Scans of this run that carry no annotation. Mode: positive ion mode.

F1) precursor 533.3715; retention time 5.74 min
101.057 (19)
140.912 (11)
168.220 (13)
188.039 (17)
193.902 (17)
248.930 (22)
250.175 (15)
255.180 (16)
268.851 (13)
302.019 (12)
311.040 (10)
325.239 (16)
327.047 (19)
331.826 (11)
341.834 (21)
355.011 (14)
360.881 (21)
387.252 (10)
391.762 (18)
397.848 (13)
443.149 (11)
453.949 (10)
454.513 (11)
461.109 (11)
493.180 (18)
519.221 (17)
531.222 (11)
533.364 (100)

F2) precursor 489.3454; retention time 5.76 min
49.026 (26)
143.060 (20)
150.929 (24)
158.970 (17)
184.080 (27)
208.757 (16)
227.020 (22)
237.119 (18)
285.877 (20)
291.031 (23)
294.027 (17)
300.906 (33)
323.031 (20)
331.221 (15)
352.876 (16)
355.378 (33)
365.132 (23)
373.223 (22)
374.817 (27)
383.164 (26)
390.231 (23)
401.329 (22)
410.842 (22)
420.177 (20)
437.185 (30)
438.203 (16)
460.255 (19)
489.343 (100)

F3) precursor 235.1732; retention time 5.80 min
65.055 (14)
87.912 (15)
91.050 (19)
95.053 (15)
98.972 (15)
103.058 (15)
105.070 (16)
105.926 (18)
107.051 (35)
117.070 (16)
119.048 (15)
119.092 (14)
120.936 (14)
121.083 (17)
121.969 (18)
131.009 (19)
132.013 (19)
133.060 (15)
145.077 (19)
146.078 (15)
146.107 (18)
149.095 (18)
157.053 (18)
171.074 (14)
179.106 (100)
182.091 (19)
227.855 (15)
235.171 (49)

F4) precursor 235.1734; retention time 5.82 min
63.890 (13)
95.051 (14)
97.994 (13)
107.050 (55)
115.053 (15)
119.087 (14)
120.047 (23)
121.028 (15)
121.067 (26)
122.967 (15)
123.044 (15)
128.060 (11)
129.066 (14)
135.081 (38)
136.929 (14)
149.097 (14)
150.096 (24)
159.120 (13)
163.077 (29)
164.092 (13)
175.075 (17)
175.117 (15)
177.092 (11)
179.106 (100)
179.133 (12)
181.018 (15)
191.107 (12)
219.143 (15)

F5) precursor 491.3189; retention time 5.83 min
183.053 (37)
193.122 (35)
205.115 (42)
208.935 (38)
234.951 (36)
241.139 (28)
245.083 (32)
257.002 (32)
257.112 (38)
257.151 (100)
258.147 (52)
259.161 (29)
263.148 (37)
270.014 (28)
279.159 (35)
282.284 (36)
283.161 (33)
291.025 (32)
307.837 (29)
346.183 (45)
365.041 (28)
383.159 (29)
401.152 (46)
420.181 (60)
420.226 (35)
423.173 (28)
437.198 (53)
489.283 (30)

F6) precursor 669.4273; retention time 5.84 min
171.074 (13)
186.087 (8)
213.188 (9)
228.125 (8)
243.121 (8)
261.064 (7)
323.221 (8)
329.105 (9)
330.877 (10)
349.750 (9)
354.872 (8)
362.012 (10)
386.223 (8)
387.962 (9)
389.865 (8)
404.118 (11)
407.015 (10)
407.939 (8)
435.214 (9)
437.761 (9)
463.266 (8)
489.087 (10)
554.349 (15)
557.273 (9)
578.223 (8)
597.327 (8)
605.442 (7)
669.420 (100)

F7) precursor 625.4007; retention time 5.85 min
117.089 (12)
185.981 (11)
200.092 (12)
208.967 (9)
233.139 (10)
235.168 (9)
243.021 (11)
301.179 (12)
303.119 (10)
307.150 (17)
308.217 (10)
332.170 (11)
338.212 (10)
339.131 (10)
339.289 (10)
358.194 (18)
358.997 (10)
359.170 (11)
376.201 (10)
382.002 (23)
386.117 (10)
425.731 (11)
493.017 (11)
497.801 (10)
513.252 (9)
520.301 (12)
553.122 (11)
625.392 (100)

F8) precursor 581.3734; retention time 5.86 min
84.909 (6)
127.036 (6)
128.010 (5)
171.065 (10)
186.079 (5)
194.080 (6)
199.094 (5)
232.080 (5)
234.095 (6)
238.974 (5)
259.157 (6)
271.163 (5)
296.126 (5)
300.164 (5)
303.140 (6)
308.132 (5)
315.164 (5)
331.960 (5)
347.150 (5)
349.192 (8)
357.155 (5)
380.037 (7)
506.780 (7)
509.263 (5)
516.142 (5)
525.412 (5)
575.154 (5)
581.367 (100)

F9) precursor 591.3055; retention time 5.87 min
121.941 (16)
124.115 (16)
143.001 (21)
156.949 (18)
165.897 (18)
201.782 (17)
248.930 (17)
288.920 (18)
303.154 (21)
307.142 (100)
308.156 (15)
308.217 (15)
308.259 (21)
309.147 (29)
309.196 (15)
325.336 (17)
326.147 (17)
331.155 (21)
353.157 (21)
357.159 (14)
408.076 (22)
438.340 (18)
439.032 (26)
439.700 (19)
443.149 (17)
449.284 (18)
529.091 (18)
545.393 (14)

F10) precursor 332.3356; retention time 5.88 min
60.974 (14)
105.075 (18)
107.050 (34)
109.072 (29)
119.096 (14)
120.886 (18)
121.066 (58)
121.099 (33)
122.068 (16)
127.016 (49)
129.068 (17)
131.000 (14)
132.047 (18)
149.101 (34)
164.115 (17)
164.993 (15)
170.102 (23)
187.009 (29)
205.931 (17)
212.016 (18)
219.041 (100)
221.045 (18)
240.265 (30)
241.287 (15)
243.086 (16)
267.199 (15)
275.097 (16)
278.037 (15)

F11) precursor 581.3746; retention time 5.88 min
155.072 (10)
164.924 (13)
171.063 (14)
173.068 (18)
197.055 (15)
199.086 (11)
227.122 (16)
250.181 (16)
299.182 (15)
302.129 (13)
306.866 (14)
307.128 (10)
308.046 (19)
308.151 (15)
347.985 (11)
349.118 (13)
353.138 (12)
359.246 (13)
359.910 (17)
392.231 (11)
395.208 (10)
431.306 (9)
470.227 (9)
535.220 (11)
545.868 (11)
565.279 (14)
579.348 (10)
581.366 (100)

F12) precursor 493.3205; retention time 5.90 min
142.067 (72)
163.074 (60)
171.061 (79)
179.207 (60)
230.948 (59)
237.150 (60)
243.124 (100)
273.002 (53)
275.074 (60)
290.048 (56)
310.054 (63)
330.200 (73)
348.902 (61)
350.003 (61)
350.167 (55)
383.146 (79)
383.161 (59)
383.763 (57)
395.917 (57)
406.180 (55)
415.446 (56)
419.156 (73)
421.157 (60)
423.181 (59)
425.276 (60)
438.182 (55)
446.159 (68)
449.334 (88)

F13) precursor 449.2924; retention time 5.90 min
119.050 (13)
151.842 (14)
199.097 (14)
221.083 (13)
228.239 (13)
236.985 (16)
245.993 (16)
246.099 (16)
255.008 (14)
256.986 (21)
260.138 (15)
260.999 (18)
269.982 (13)
337.871 (15)
349.170 (13)
361.933 (15)
365.145 (26)
370.139 (13)
375.769 (14)
382.077 (16)
389.162 (14)
391.207 (14)
401.664 (15)
419.170 (31)
423.169 (13)
440.192 (13)
442.873 (16)
449.288 (100)

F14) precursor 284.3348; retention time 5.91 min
70.064 (43)
91.052 (36)
121.065 (43)
128.953 (37)
160.098 (33)
173.037 (34)
184.800 (12)
187.234 (14)
196.117 (23)
197.116 (29)
197.164 (7)
200.070 (29)
205.971 (25)
210.033 (21)
210.137 (28)
211.136 (36)
242.181 (29)
267.245 (21)
271.200 (21)
284.336 (100)

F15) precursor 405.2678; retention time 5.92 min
134.070 (100)
150.093 (70)
225.120 (60)
226.151 (90)
238.971 (53)
239.867 (45)
241.992 (57)
242.162 (75)
282.137 (47)
283.278 (85)
283.797 (47)
289.035 (72)
304.153 (55)
311.184 (75)
329.163 (55)
339.219 (63)
354.122 (40)
357.418 (80)
369.140 (50)
383.147 (65)
399.290 (38)
402.826 (43)
403.241 (35)

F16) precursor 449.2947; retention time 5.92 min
152.001 (41)
187.984 (35)
204.116 (46)
225.987 (44)
237.999 (37)
277.002 (38)
287.997 (52)
291.035 (36)
295.096 (43)
324.865 (40)
331.134 (42)
341.244 (36)
351.129 (42)
365.127 (51)
365.137 (37)
365.150 (41)
376.209 (40)
383.166 (62)
384.151 (73)
387.157 (41)
393.150 (41)
405.138 (38)
410.193 (36)
426.208 (38)
437.209 (42)
442.199 (38)
447.305 (58)
449.289 (100)

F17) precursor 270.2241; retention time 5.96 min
124.999 (10)
136.080 (22)
137.983 (12)
156.087 (14)
157.088 (9)
163.796 (13)
165.067 (16)
170.101 (15)
171.103 (100)
171.188 (6)
172.069 (19)
172.112 (24)
180.964 (17)
184.112 (19)
185.127 (17)
196.075 (20)
197.108 (10)
198.121 (14)
199.147 (22)
209.119 (15)
213.101 (5)
226.106 (15)
240.163 (15)
243.956 (20)
259.936 (16)
260.944 (16)
270.222 (76)

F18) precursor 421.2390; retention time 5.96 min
76.037 (11)
89.886 (13)
102.924 (14)
110.142 (12)
146.984 (100)
149.025 (12)
155.057 (12)
160.943 (14)
161.111 (13)
170.936 (11)
203.041 (12)
218.869 (14)
221.053 (79)
221.113 (13)
222.072 (12)
224.902 (11)
246.034 (13)
259.064 (13)
265.851 (12)
274.263 (13)
298.976 (13)
311.279 (11)
321.141 (49)
322.157 (22)
330.934 (12)
359.144 (13)
365.152 (12)
376.159 (15)

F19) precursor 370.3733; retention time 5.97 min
50.898 (4)
57.071 (6)
57.907 (3)
72.061 (4)
72.927 (4)
77.879 (5)
100.113 (25)
100.130 (4)
112.125 (5)
116.145 (4)
118.918 (3)
122.079 (4)
127.102 (5)
142.159 (100)
143.165 (15)
144.172 (3)
146.121 (5)
160.076 (4)
174.154 (3)
194.107 (4)
202.176 (12)
203.177 (4)
206.929 (3)
220.072 (4)
286.105 (3)
368.387 (3)
370.373 (7)

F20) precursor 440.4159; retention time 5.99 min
86.083 (6)
98.989 (6)
102.092 (22)
103.098 (6)
116.070 (6)
123.117 (13)
128.106 (9)
154.940 (7)
164.860 (6)
184.168 (8)
185.181 (7)
235.174 (7)
260.209 (7)
283.262 (100)
284.267 (43)
286.277 (7)
291.035 (7)
300.292 (7)
301.293 (6)
307.086 (6)
310.166 (6)
340.321 (78)
341.323 (20)
345.805 (7)
369.266 (6)
396.083 (6)
438.277 (6)
440.412 (10)

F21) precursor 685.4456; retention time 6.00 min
109.873 (55)
186.136 (63)
209.891 (45)
294.150 (67)
314.832 (50)
354.313 (62)
374.851 (43)
398.193 (47)
419.182 (52)
420.152 (40)
440.781 (40)
442.990 (50)
455.158 (45)
470.119 (63)
488.154 (53)
495.274 (53)
502.108 (47)
511.553 (78)
515.215 (62)
533.127 (43)
570.077 (65)
588.152 (65)
602.039 (62)
615.330 (100)
637.385 (45)
650.390 (83)
665.003 (55)
683.434 (55)

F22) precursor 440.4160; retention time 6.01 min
93.072 (19)
102.093 (35)
107.035 (18)
123.116 (16)
142.072 (17)
147.116 (20)
222.972 (17)
255.730 (17)
255.991 (20)
278.960 (18)
283.181 (15)
283.260 (100)
284.267 (31)
286.031 (20)
301.289 (15)
310.065 (15)
310.247 (18)
339.274 (16)
340.321 (80)
341.325 (53)
342.331 (31)
357.143 (15)
371.166 (15)
383.042 (18)
394.160 (18)
419.170 (18)
420.307 (17)
440.412 (17)

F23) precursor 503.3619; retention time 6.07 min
94.043 (57)
194.937 (67)
218.943 (100)
233.024 (57)
246.090 (57)
260.116 (62)
275.186 (53)
282.983 (63)
302.894 (55)
303.334 (75)
313.044 (55)
317.018 (68)
323.210 (52)
332.874 (88)
340.257 (83)
358.959 (65)
365.155 (60)
377.082 (80)
383.092 (67)
389.264 (73)
401.173 (82)
402.171 (65)
408.687 (52)
415.180 (87)
422.133 (50)
442.123 (58)
451.141 (63)
501.346 (58)

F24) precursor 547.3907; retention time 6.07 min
109.075 (44)
125.918 (36)
149.015 (41)
198.962 (25)
250.150 (17)
282.849 (37)
288.149 (45)
291.215 (31)
291.238 (25)
337.012 (20)
367.421 (31)
386.266 (33)
421.904 (12)
433.163 (20)
486.177 (36)
500.758 (27)
547.388 (100)

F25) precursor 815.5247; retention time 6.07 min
117.087 (52)
138.061 (74)
317.199 (56)
325.896 (61)
345.191 (55)
372.167 (62)
375.183 (65)
375.225 (68)
433.192 (74)
450.879 (59)
456.271 (53)
480.965 (64)
518.319 (52)
519.090 (53)
551.303 (77)
567.666 (65)
577.194 (52)
599.068 (49)
609.159 (55)
670.892 (68)
672.409 (50)
679.176 (64)
683.686 (58)
686.444 (100)
701.078 (53)
717.621 (55)
734.255 (49)
744.983 (68)

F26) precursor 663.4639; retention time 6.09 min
119.087 (14)
251.048 (12)
267.066 (11)
307.114 (12)
317.812 (10)
320.835 (12)
328.087 (10)
329.184 (12)
334.401 (13)
350.145 (15)
355.209 (12)
371.155 (10)
383.142 (39)
409.790 (14)
411.989 (10)
439.204 (51)
440.215 (24)
495.267 (100)
496.279 (20)
497.267 (17)
527.165 (15)
551.327 (66)
552.326 (34)
574.248 (11)
605.907 (10)
607.393 (25)
608.376 (19)
610.393 (11)

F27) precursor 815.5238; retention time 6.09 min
133.978 (60)
142.065 (79)
154.102 (77)
157.086 (58)
200.958 (36)
243.117 (44)
274.082 (53)
297.707 (42)
298.233 (34)
318.096 (40)
331.184 (55)
369.209 (44)
371.142 (51)
372.155 (47)
406.858 (48)
410.883 (53)
467.073 (38)
470.935 (37)
537.377 (48)
614.250 (40)
631.100 (48)
632.256 (40)
685.450 (100)
730.447 (40)
745.940 (60)
749.303 (48)
769.353 (38)
806.949 (41)

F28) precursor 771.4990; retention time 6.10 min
123.940 (6)
215.099 (8)
220.935 (7)
236.932 (8)
273.153 (7)
285.022 (6)
313.023 (7)
330.294 (8)
354.966 (7)
371.174 (6)
415.032 (8)
450.803 (7)
464.822 (9)
469.157 (8)
507.273 (6)
524.222 (6)
533.619 (6)
545.556 (12)
614.694 (6)
646.366 (6)
679.778 (7)
685.378 (7)
686.383 (8)
699.377 (7)
727.481 (7)
745.157 (6)
765.307 (8)
771.488 (100)

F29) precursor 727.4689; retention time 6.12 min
127.035 (8)
141.084 (6)
183.107 (6)
184.108 (5)
243.118 (11)
271.155 (6)
285.961 (5)
301.143 (11)
335.771 (6)
375.180 (6)
390.829 (6)
391.187 (5)
435.213 (9)
447.261 (6)
463.245 (8)
493.123 (6)
507.300 (6)
579.378 (6)
641.345 (7)
642.365 (6)
674.584 (6)
681.794 (5)
685.437 (21)
686.444 (13)
687.319 (5)
705.750 (6)
722.830 (5)
727.462 (100)

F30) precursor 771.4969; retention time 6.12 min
155.071 (80)
169.083 (75)
257.126 (61)
258.920 (58)
301.138 (69)
302.136 (61)
302.974 (73)
315.175 (63)
317.252 (56)
340.316 (66)
371.158 (75)
381.840 (76)
419.207 (59)
421.235 (61)
465.252 (59)
494.397 (69)
497.371 (59)
512.662 (91)
523.293 (54)
524.282 (76)
558.947 (58)
603.554 (61)
605.222 (56)
685.436 (61)
708.168 (100)
761.387 (85)
766.029 (78)
768.377 (58)

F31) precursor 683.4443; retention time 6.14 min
118.961 (36)
171.063 (33)
199.105 (37)
200.100 (38)
218.051 (35)
243.114 (52)
301.146 (47)
331.182 (47)
335.195 (34)
350.205 (37)
373.054 (37)
383.137 (69)
385.160 (39)
419.197 (41)
435.228 (45)
439.206 (100)
495.262 (74)
496.262 (56)
548.041 (34)
554.317 (39)
557.288 (37)
597.331 (65)
598.324 (54)
607.403 (44)
608.364 (42)
609.388 (44)
663.457 (51)
681.367 (40)

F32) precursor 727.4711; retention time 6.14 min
117.098 (8)
131.070 (10)
171.064 (8)
186.079 (7)
243.117 (8)
273.163 (9)
287.139 (8)
340.312 (8)
347.740 (9)
359.216 (9)
364.163 (9)
371.170 (10)
371.768 (7)
391.939 (9)
398.328 (9)
428.998 (8)
568.862 (8)
603.539 (8)
633.643 (9)
641.336 (14)
644.354 (7)
669.332 (8)
685.438 (73)
686.431 (48)
687.418 (8)
689.763 (7)
700.646 (9)
727.463 (100)

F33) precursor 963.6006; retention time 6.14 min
169.850 (6)
206.855 (7)
210.887 (5)
293.198 (5)
301.141 (26)
302.136 (6)
303.185 (5)
304.330 (9)
360.802 (5)
506.749 (5)
509.265 (5)
546.761 (5)
554.185 (7)
609.243 (5)
621.547 (6)
640.112 (5)
664.172 (5)
677.818 (5)
682.453 (6)
684.597 (6)
685.437 (100)
686.436 (31)
686.525 (12)
686.572 (5)
687.441 (14)
747.397 (5)
795.962 (5)
922.046 (6)

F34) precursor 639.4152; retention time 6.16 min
97.058 (4)
101.085 (4)
111.041 (6)
126.909 (4)
155.079 (4)
171.069 (4)
184.116 (7)
189.069 (4)
199.095 (11)
215.084 (3)
229.100 (4)
243.117 (8)
271.152 (4)
301.142 (7)
301.251 (4)
331.165 (4)
362.186 (4)
375.214 (4)
391.884 (4)
422.931 (4)
423.165 (4)
463.171 (3)
549.720 (4)
553.298 (14)
554.344 (4)
600.018 (4)
637.858 (4)
639.407 (100)

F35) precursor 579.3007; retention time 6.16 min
141.091 (11)
151.021 (12)
203.948 (13)
209.050 (15)
224.061 (18)
230.047 (13)
245.086 (12)
255.177 (11)
262.903 (9)
271.127 (10)
301.143 (100)
302.144 (26)
303.158 (11)
304.168 (12)
347.892 (13)
355.221 (9)
365.154 (12)
413.983 (12)
427.384 (13)
469.269 (12)
472.353 (10)
472.803 (11)
512.801 (12)
514.132 (12)
514.312 (10)
518.242 (12)
558.349 (11)
577.414 (10)

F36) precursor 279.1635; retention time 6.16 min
93.032 (4)
97.032 (6)
101.951 (9)
105.896 (11)
117.057 (6)
121.030 (20)
122.029 (5)
134.949 (11)
148.904 (7)
149.025 (100)
150.029 (10)
158.090 (4)
160.984 (7)
170.964 (6)
179.103 (7)
179.967 (4)
195.004 (5)
197.975 (4)
206.022 (7)
247.128 (7)
248.236 (5)
250.915 (6)
251.158 (7)
251.180 (8)
263.087 (7)

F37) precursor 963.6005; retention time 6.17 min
163.061 (14)
248.999 (12)
288.152 (12)
298.298 (10)
299.206 (16)
301.144 (12)
301.196 (12)
302.154 (15)
302.185 (14)
314.020 (11)
347.194 (10)
393.078 (11)
398.896 (12)
435.204 (13)
569.816 (10)
627.037 (14)
643.970 (11)
656.011 (12)
684.784 (13)
685.429 (100)
685.547 (13)
686.170 (11)
686.249 (12)
686.436 (63)
687.444 (21)
759.053 (12)
868.958 (12)
876.231 (12)

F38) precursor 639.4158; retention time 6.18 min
125.059 (49)
142.055 (49)
151.827 (48)
199.108 (55)
218.083 (61)
227.200 (51)
244.114 (48)
287.154 (100)
305.112 (71)
331.173 (49)
341.256 (62)
342.924 (49)
347.187 (46)
363.191 (50)
375.205 (48)
407.296 (46)
422.227 (51)
445.066 (51)
457.130 (52)
468.816 (50)
469.933 (67)
484.892 (46)
491.793 (60)
534.838 (46)
553.313 (71)
554.291 (54)
621.576 (48)
632.951 (55)

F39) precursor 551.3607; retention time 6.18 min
119.962 (40)
125.101 (52)
127.038 (93)
157.078 (41)
175.109 (49)
184.102 (53)
187.071 (42)
199.096 (43)
237.088 (46)
259.123 (48)
287.139 (47)
319.937 (56)
324.030 (46)
335.979 (47)
371.157 (54)
392.459 (43)
400.882 (65)
445.936 (47)
451.222 (41)
465.255 (100)
466.254 (78)
471.976 (42)
493.274 (47)
496.429 (49)
515.003 (42)
517.078 (53)
541.991 (41)
549.122 (41)

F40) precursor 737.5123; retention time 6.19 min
121.072 (17)
133.060 (17)
233.197 (16)
309.193 (14)
343.270 (16)
363.145 (15)
365.135 (13)
370.690 (13)
383.135 (20)
386.188 (15)
406.156 (18)
413.262 (14)
430.442 (11)
440.994 (13)
456.913 (14)
466.325 (15)
490.033 (16)
516.345 (20)
551.765 (12)
569.317 (11)
631.390 (12)
669.424 (15)
677.336 (13)
684.513 (12)
689.427 (17)
733.155 (12)
735.464 (16)
737.505 (100)

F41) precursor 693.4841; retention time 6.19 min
133.003 (6)
133.069 (5)
146.095 (6)
171.027 (5)
205.905 (6)
207.058 (5)
301.137 (6)
324.227 (6)
343.185 (7)
343.728 (5)
355.855 (6)
377.213 (6)
382.952 (6)
406.910 (5)
413.035 (6)
419.158 (6)
419.193 (13)
477.157 (6)
512.427 (6)
527.073 (6)
533.826 (6)
546.928 (7)
582.399 (6)
595.803 (6)
601.970 (6)
607.853 (6)
690.494 (5)
693.477 (100)

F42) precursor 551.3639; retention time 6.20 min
100.031 (21)
111.042 (16)
112.055 (21)
127.038 (33)
142.060 (16)
156.073 (19)
171.065 (43)
186.088 (24)
188.064 (19)
199.095 (29)
202.252 (17)
285.906 (17)
303.138 (20)
356.726 (17)
374.666 (21)
386.966 (17)
425.222 (18)
426.213 (22)
452.397 (18)
465.245 (100)
466.250 (37)
467.847 (18)
476.853 (17)
478.501 (20)
479.237 (29)
498.355 (17)
538.378 (18)
542.264 (19)

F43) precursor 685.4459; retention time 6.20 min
163.106 (14)
178.108 (10)
214.110 (16)
232.086 (10)
249.863 (11)
271.127 (15)
276.092 (13)
291.227 (13)
320.863 (13)
347.168 (12)
354.114 (12)
377.024 (16)
420.152 (13)
446.234 (15)
457.760 (13)
467.322 (16)
480.013 (12)
518.518 (14)
529.681 (12)
532.084 (12)
574.114 (12)
598.045 (12)
603.127 (12)
665.495 (13)
680.608 (12)
682.900 (20)
683.428 (100)
683.919 (18)

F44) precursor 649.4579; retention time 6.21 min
223.094 (6)
260.787 (8)
262.125 (8)
262.951 (6)
275.114 (5)
284.935 (6)
286.846 (5)
288.912 (6)
302.157 (5)
305.139 (5)
320.229 (5)
337.114 (7)
341.017 (6)
371.152 (7)
405.157 (5)
414.946 (6)
417.013 (5)
418.758 (7)
422.738 (6)
436.134 (5)
481.266 (6)
497.228 (6)
527.942 (8)
606.843 (6)
635.632 (8)
643.570 (6)
647.884 (6)
649.449 (100)

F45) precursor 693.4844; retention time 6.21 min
165.989 (12)
350.875 (8)
359.713 (9)
366.696 (12)
375.248 (12)
398.268 (8)
413.266 (8)
416.805 (7)
418.335 (12)
419.169 (16)
419.202 (9)
446.175 (8)
457.211 (8)
459.025 (9)
473.179 (8)
482.100 (9)
488.818 (8)
489.227 (8)
490.130 (10)
496.243 (7)
506.103 (10)
506.179 (9)
549.738 (9)
557.605 (8)
633.136 (10)
653.174 (8)
691.513 (7)
693.477 (100)

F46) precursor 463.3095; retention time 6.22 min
111.046 (100)
123.137 (66)
133.060 (73)
145.021 (66)
156.069 (82)
164.952 (77)
172.106 (65)
186.089 (71)
235.928 (58)
243.173 (76)
259.009 (58)
275.963 (68)
303.136 (66)
304.896 (77)
310.177 (66)
328.671 (53)
337.147 (79)
378.184 (66)
383.162 (73)
390.820 (61)
397.153 (68)
419.149 (53)
419.190 (65)
425.205 (60)
431.338 (69)
433.192 (55)
434.203 (71)
437.186 (58)

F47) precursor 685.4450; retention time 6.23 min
142.062 (100)
267.902 (56)
280.171 (63)
299.172 (63)
299.854 (69)
302.202 (55)
311.040 (64)
311.212 (64)
318.913 (58)
337.180 (61)
340.878 (61)
398.340 (66)
405.169 (71)
419.186 (55)
441.726 (58)
453.075 (66)
459.239 (61)
491.109 (63)
500.548 (64)
528.623 (53)
542.867 (60)
547.179 (82)
563.193 (68)
615.606 (82)
640.202 (60)
680.691 (60)
682.073 (77)
683.424 (84)

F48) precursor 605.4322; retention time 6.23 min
133.104 (31)
189.126 (24)
251.117 (24)
251.196 (26)
313.211 (33)
315.196 (100)
316.205 (24)
317.191 (25)
318.050 (33)
320.903 (26)
322.141 (27)
353.909 (30)
371.157 (27)
371.886 (22)
385.167 (24)
422.874 (29)
437.227 (22)
437.270 (22)
447.433 (31)
472.941 (32)
473.231 (32)
486.563 (23)
488.035 (24)
505.839 (30)
557.624 (22)
566.841 (36)
579.003 (26)
603.406 (22)

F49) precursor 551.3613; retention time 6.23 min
80.931 (48)
115.964 (59)
127.037 (70)
155.000 (49)
166.936 (62)
171.066 (66)
199.091 (63)
211.023 (49)
215.078 (59)
233.112 (51)
273.163 (62)
278.033 (59)
287.145 (48)
303.816 (49)
315.188 (100)
345.231 (76)
345.982 (54)
366.148 (59)
381.263 (48)
386.461 (52)
415.449 (62)
433.959 (73)
434.826 (46)
466.242 (63)
476.319 (76)
479.255 (54)
516.218 (87)
549.331 (75)

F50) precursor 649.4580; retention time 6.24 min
129.992 (60)
140.065 (55)
164.903 (50)
193.102 (45)
259.945 (63)
341.249 (50)
355.067 (48)
355.108 (66)
361.164 (44)
369.116 (44)
373.200 (66)
376.664 (39)
406.159 (52)
406.966 (69)
419.190 (56)
434.826 (84)
438.207 (52)
439.274 (53)
459.192 (58)
485.032 (53)
525.553 (50)
527.119 (65)
545.355 (61)
547.705 (53)
558.188 (69)
586.734 (50)
599.370 (100)
647.465 (40)

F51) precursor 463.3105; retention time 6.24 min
94.870 (50)
127.041 (81)
143.041 (49)
153.916 (49)
186.081 (57)
215.084 (53)
217.056 (49)
222.954 (59)
222.984 (67)
232.951 (67)
242.153 (67)
270.999 (50)
278.016 (49)
280.951 (69)
289.140 (50)
292.112 (60)
294.952 (53)
305.825 (50)
316.210 (49)
374.289 (54)
377.117 (63)
378.176 (100)
385.281 (56)
386.274 (61)
398.308 (66)
401.160 (80)
417.196 (53)
419.168 (53)

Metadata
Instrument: maXis
Study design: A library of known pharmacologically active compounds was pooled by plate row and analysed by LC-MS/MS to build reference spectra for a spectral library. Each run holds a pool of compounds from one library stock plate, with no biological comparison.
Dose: 10 µM
Extract: methanol
Run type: standard
Title: NIH Pharmacologically Active Library
